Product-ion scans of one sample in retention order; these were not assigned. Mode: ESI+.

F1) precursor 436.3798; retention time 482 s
133.084=142, 177.109=61, 195.121=342, 196.124=35, 313.307=45, 419.371=1000, 420.373=276, 421.372=54

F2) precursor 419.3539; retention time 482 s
97.099=39, 107.069=56, 111.117=46, 113.126=44, 114.129=37, 117.092=40, 127.142=39, 133.085=270, 134.089=58, 141.160=146, 149.020=44, 151.094=87, 169.158=44, 169.194=37, 172.110=60, 177.109=283, 195.121=1000, 196.125=158, 197.130=39, 225.259=65, 226.256=39, 230.058=37, 280.137=39, 313.308=77, 314.310=39, 337.087=39, 352.215=37, 357.338=37, 375.344=64, 394.040=37, 399.346=39, 401.213=71, 402.252=40, 402.347=52, 405.352=81, 417.189=96

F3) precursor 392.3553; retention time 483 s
111.116=33, 113.129=50, 127.147=65, 133.085=435, 134.089=36, 141.163=46, 151.095=1000, 152.098=66, 155.178=58, 169.194=31, 225.257=51, 226.255=46, 251.045=46, 313.308=78, 314.311=31, 375.344=996, 376.349=342, 377.350=43

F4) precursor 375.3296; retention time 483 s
97.099=110, 107.070=175, 115.048=99, 127.148=87, 129.049=76, 132.965=80, 133.084=194, 139.150=76, 141.161=160, 147.117=80, 151.094=1000, 152.100=49, 153.102=84, 155.180=87, 156.138=72, 165.166=76, 169.193=65, 170.193=72, 171.100=91, 183.209=95, 198.999=87, 225.256=84, 225.282=125, 269.283=80, 313.318=84, 327.095=72, 339.284=76, 365.210=76

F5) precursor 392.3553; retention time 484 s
97.096=38, 107.067=43, 133.084=208, 134.089=36, 151.095=1000, 152.098=86, 153.102=48, 155.179=62, 195.121=33, 252.042=39, 253.186=34, 313.307=65, 314.308=37, 375.345=923, 376.349=287, 377.352=51

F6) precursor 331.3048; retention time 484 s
105.032=194, 106.034=87, 107.036=60, 107.067=137, 111.076=60, 149.058=1000, 150.062=294, 151.094=37, 167.144=55, 185.039=47, 191.100=57, 209.111=52, 228.036=50, 240.912=60, 269.858=52, 299.171=47, 311.058=50, 329.158=50

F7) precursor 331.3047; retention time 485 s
105.032=201, 107.068=116, 111.078=60, 149.058=1000, 150.060=186, 151.057=58, 169.194=55, 183.021=55, 198.139=65, 214.170=50, 279.196=48, 310.210=58

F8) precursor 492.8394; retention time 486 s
107.966=157, 115.109=320, 117.087=218, 173.151=508, 214.154=670, 231.197=198, 233.170=178, 243.171=213, 272.197=208, 272.696=152, 289.236=162, 291.219=157, 299.240=152, 328.264=142, 347.278=178, 365.133=203, 371.239=193, 406.329=142, 463.362=213, 481.868=711, 482.371=1000, 484.349=619, 484.850=340, 485.355=472, 490.383=315, 490.882=173

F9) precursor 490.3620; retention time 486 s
115.110=370, 116.108=154, 163.075=204, 173.152=204, 174.155=364, 175.130=154, 184.912=154, 214.150=142, 215.160=142, 231.198=265, 243.172=352, 261.102=136, 272.194=340, 281.240=154, 298.729=154, 299.233=136, 301.215=259, 301.718=154, 302.219=148, 305.223=136, 313.269=148, 327.760=142, 382.744=173, 394.798=154, 474.361=142, 481.868=1000, 482.369=975, 482.871=383, 484.346=852, 484.847=698, 485.344=290, 488.284=136

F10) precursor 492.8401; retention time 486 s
115.111=735, 117.088=232, 159.135=166, 173.151=457, 175.130=192, 214.152=497, 231.195=523, 233.175=378, 243.168=285, 244.167=192, 269.720=172, 272.191=291, 272.700=298, 289.237=305, 298.749=185, 347.279=225, 356.774=252, 371.246=378, 387.274=225, 427.305=199, 466.367=172, 481.871=1000, 482.369=987, 482.877=172, 484.348=921, 484.849=861, 485.348=258, 490.380=483

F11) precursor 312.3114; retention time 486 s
95.080=180, 105.031=721, 149.057=1000, 150.069=213, 153.028=213, 155.106=180, 165.124=131, 180.091=213, 191.135=164, 209.045=188, 237.162=164, 271.025=164, 272.260=180, 275.196=188, 289.272=197, 295.226=197, 310.137=205

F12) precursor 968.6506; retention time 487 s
115.108=257, 116.078=211, 116.111=220, 117.087=238, 155.096=220, 159.136=211, 163.151=211, 173.151=193, 177.112=248, 231.197=303, 233.168=211, 234.177=248, 243.115=202, 247.130=229, 265.169=238, 291.090=202, 291.217=193, 298.721=229, 331.210=211, 342.206=202, 412.973=248, 455.360=211, 506.352=220, 563.363=257, 623.322=238, 694.463=202, 714.409=229, 758.446=238, 825.510=238, 854.540=220, 952.538=220, 963.737=312, 964.740=1000, 965.741=899, 965.874=220, 966.724=404

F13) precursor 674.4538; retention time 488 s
105.030=201, 133.081=97, 137.103=87, 146.092=97, 163.074=132, 175.135=160, 177.111=149, 199.123=184, 213.111=222, 221.136=160, 227.125=181, 240.798=87, 244.163=87, 262.186=90, 266.160=87, 281.248=108, 283.260=132, 286.189=101, 336.908=90, 337.101=479, 353.223=94, 365.134=1000, 379.968=87, 383.202=378, 384.205=160, 401.216=288, 402.209=118, 469.349=156, 483.368=167, 484.369=104, 485.375=125, 505.357=108, 639.443=333, 640.450=274, 655.467=115, 671.526=101

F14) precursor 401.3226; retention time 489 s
91.054=184, 104.058=202, 109.064=184, 109.096=237, 116.061=193, 119.082=333, 121.066=228, 123.111=202, 131.083=167, 135.078=184, 135.113=184, 141.063=167, 161.093=368, 172.110=237, 173.095=184, 183.115=175, 187.149=167, 199.070=167, 199.139=193, 205.154=175, 215.134=167, 249.181=167, 253.183=167, 291.264=781, 299.162=246, 318.284=167, 365.314=219, 367.299=210, 382.398=184, 383.344=254, 383.407=184, 390.237=175, 394.304=184, 399.171=263, 399.203=167, 399.307=1000

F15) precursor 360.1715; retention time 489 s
105.032=253, 106.035=36, 163.074=1000, 164.077=121

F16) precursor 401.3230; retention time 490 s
91.050=164, 95.047=194, 95.082=157, 125.056=142, 129.072=187, 133.061=194, 137.103=202, 143.063=179, 147.112=142, 163.073=157, 175.112=261, 177.120=149, 197.135=298, 198.141=179, 199.072=261, 199.145=157, 201.108=149, 203.137=149, 215.017=164, 226.172=142, 251.200=142, 255.208=179, 258.190=157, 291.265=500, 292.306=142, 315.050=172, 327.253=172, 336.288=164, 356.373=142, 364.397=149, 365.321=157, 370.081=217, 382.355=142, 383.323=388, 384.325=149, 399.304=1000

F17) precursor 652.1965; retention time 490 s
117.089=45, 127.148=42, 131.965=38, 132.073=42, 133.083=78, 144.078=47, 166.123=47, 175.131=98, 186.122=40, 188.099=51, 195.153=45, 199.100=43, 205.083=51, 214.141=47, 215.172=43, 221.139=42, 244.822=51, 269.136=42, 277.154=43, 285.854=49, 308.159=63, 309.176=58, 311.288=145, 313.160=80, 337.102=1000, 337.156=43, 338.105=429, 339.103=62, 349.883=43, 384.251=40, 400.738=49, 449.351=40, 622.410=40, 634.656=40, 637.477=40, 645.021=45

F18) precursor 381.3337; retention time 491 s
107.085=438, 111.116=248, 112.118=200, 127.076=219, 131.083=467, 133.099=419, 140.997=210, 142.996=210, 143.079=210, 145.100=1000, 147.116=229, 149.132=200, 157.098=343, 159.112=343, 161.130=362, 166.130=219, 173.128=391, 179.171=238, 183.005=200, 184.979=219, 186.133=229, 187.154=238, 193.191=229, 193.994=200, 227.184=486, 233.225=362, 241.195=371, 247.238=295, 255.206=524, 263.053=248, 263.091=257, 285.248=219, 287.270=248, 336.346=219, 341.368=238, 363.179=210

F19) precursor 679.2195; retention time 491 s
133.081=51, 177.109=40, 337.102=647, 338.103=112, 365.134=1000, 366.138=250, 367.138=49

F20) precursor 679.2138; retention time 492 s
221.136=37, 233.173=31, 337.102=511, 338.106=142, 365.134=1000, 366.139=200, 367.142=41, 677.559=33

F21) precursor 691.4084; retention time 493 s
117.089=900, 118.094=371, 133.081=1000, 157.119=615, 166.087=386, 166.127=586, 168.107=457, 175.128=957, 177.108=600, 178.111=386, 199.119=400, 222.139=371, 227.124=500, 232.122=500, 233.172=786, 268.827=386, 283.169=529, 297.849=400, 310.189=743, 335.701=414, 347.885=457, 363.877=400, 365.132=686, 370.016=414, 379.147=514, 390.398=429, 410.294=386, 453.059=414, 457.301=500, 565.319=400, 646.032=400, 647.007=400, 653.467=443, 657.905=443, 689.416=629, 689.524=643

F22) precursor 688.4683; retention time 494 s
97.099=154, 99.077=83, 115.072=86, 117.090=86, 124.079=68, 125.095=176, 135.080=166, 144.075=64, 171.099=164, 177.108=137, 189.113=100, 227.125=1000, 228.130=100, 231.133=73, 231.160=64, 272.818=78, 273.173=83, 291.229=73, 313.198=68, 339.108=64, 341.202=66, 358.692=64, 397.219=733, 398.222=156, 409.336=90, 415.230=814, 416.234=208, 462.819=68, 483.366=675, 484.370=176, 616.625=68, 653.457=702, 654.459=271, 655.462=154, 671.481=83, 672.474=103

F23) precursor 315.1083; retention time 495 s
105.032=202, 105.947=103, 106.033=83, 149.019=83, 149.058=1000, 150.062=146, 154.987=79, 163.072=79, 175.118=95, 177.089=51, 184.882=75, 261.211=79, 272.162=99, 277.203=91, 279.193=83, 281.133=75, 298.278=79, 313.161=391

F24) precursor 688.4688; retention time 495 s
102.062=44, 117.090=159, 125.095=236, 126.095=55, 135.078=80, 166.125=59, 171.097=58, 175.131=127, 189.111=52, 220.182=44, 221.134=97, 227.125=823, 228.128=130, 233.167=56, 245.135=64, 265.163=64, 284.161=47, 313.277=56, 349.210=45, 350.214=47, 365.138=85, 397.220=826, 398.225=255, 399.227=64, 414.785=52, 415.229=1000, 416.234=249, 417.230=105, 483.366=671, 484.368=295, 501.373=48, 653.458=826, 654.464=251, 655.456=59, 671.474=127, 672.490=79

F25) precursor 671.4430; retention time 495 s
98.098=90, 111.080=191, 125.093=249, 126.096=152, 133.084=152, 143.109=90, 153.087=162, 171.099=152, 199.131=108, 215.156=130, 224.165=94, 227.127=581, 228.127=173, 229.134=116, 250.822=97, 271.179=97, 281.248=119, 290.226=97, 297.153=105, 313.266=94, 365.004=94, 397.219=661, 398.223=249, 415.229=1000, 416.231=177, 417.235=126, 483.368=859, 484.368=404, 524.312=97, 537.302=105, 621.924=105, 637.470=94, 653.459=801, 654.467=235, 655.461=116, 669.487=126

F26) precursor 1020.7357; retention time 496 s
115.111=310, 141.070=282, 173.152=1000, 174.177=296, 175.141=282, 189.159=282, 219.133=324, 228.135=366, 231.193=563, 232.195=479, 233.190=296, 265.114=324, 285.084=282, 289.241=296, 291.212=451, 322.205=366, 347.274=493, 365.133=268, 391.746=352, 393.184=352, 440.319=324, 456.408=268, 483.266=282, 577.294=268, 655.343=268, 744.987=268, 747.328=282, 747.964=310, 763.442=282, 812.203=310, 845.607=268, 961.596=338, 1000.552=268, 1004.745=338, 1005.760=268, 1019.082=296

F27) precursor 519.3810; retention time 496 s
101.095=90, 115.108=125, 117.088=99, 173.151=355, 185.132=155, 214.152=194, 231.193=278, 241.198=203, 269.715=149, 270.217=137, 272.192=116, 289.233=116, 298.737=134, 301.716=90, 330.238=143, 347.277=96, 369.250=90, 510.890=1000, 511.390=985, 511.895=200, 513.369=582, 513.866=391, 516.355=102, 517.334=149

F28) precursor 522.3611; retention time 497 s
115.109=287, 117.090=253, 173.152=429, 177.085=163, 231.193=433, 232.196=167, 233.174=184, 243.174=287, 251.184=180, 269.715=300, 272.195=206, 289.235=159, 298.733=154, 301.218=184, 309.230=146, 330.233=287, 369.261=146, 500.235=133, 510.894=789, 511.388=1000, 511.893=463, 513.365=969, 513.866=673, 514.379=180, 519.317=137, 519.398=347, 519.903=635, 520.399=326

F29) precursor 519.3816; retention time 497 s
115.109=332, 117.091=65, 173.152=562, 174.156=66, 175.131=118, 214.150=171, 231.192=194, 232.186=94, 233.173=123, 241.194=59, 243.173=101, 251.183=55, 269.716=85, 270.217=143, 272.197=92, 289.233=104, 298.740=169, 299.240=94, 308.242=55, 327.758=98, 330.236=94, 347.280=62, 356.781=82, 365.791=71, 369.259=59, 405.320=62, 510.891=1000, 511.393=555, 511.894=363, 512.393=66, 513.367=429, 513.867=464, 514.375=157

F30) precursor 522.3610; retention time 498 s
115.111=283, 117.089=98, 173.152=546, 174.156=161, 185.128=168, 214.154=129, 231.192=139, 233.173=141, 243.173=205, 269.719=105, 270.219=110, 272.197=115, 289.233=163, 311.219=107, 330.235=117, 389.241=93, 480.373=85, 510.890=629, 511.392=539, 511.895=385, 512.393=156, 513.367=1000, 513.869=573, 514.368=146, 519.405=336, 519.905=522, 520.404=254

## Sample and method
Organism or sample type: Homo sapiens
MS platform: maXis
Study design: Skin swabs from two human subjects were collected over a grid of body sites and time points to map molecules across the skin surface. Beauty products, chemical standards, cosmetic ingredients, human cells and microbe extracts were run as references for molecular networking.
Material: skin swab
Project: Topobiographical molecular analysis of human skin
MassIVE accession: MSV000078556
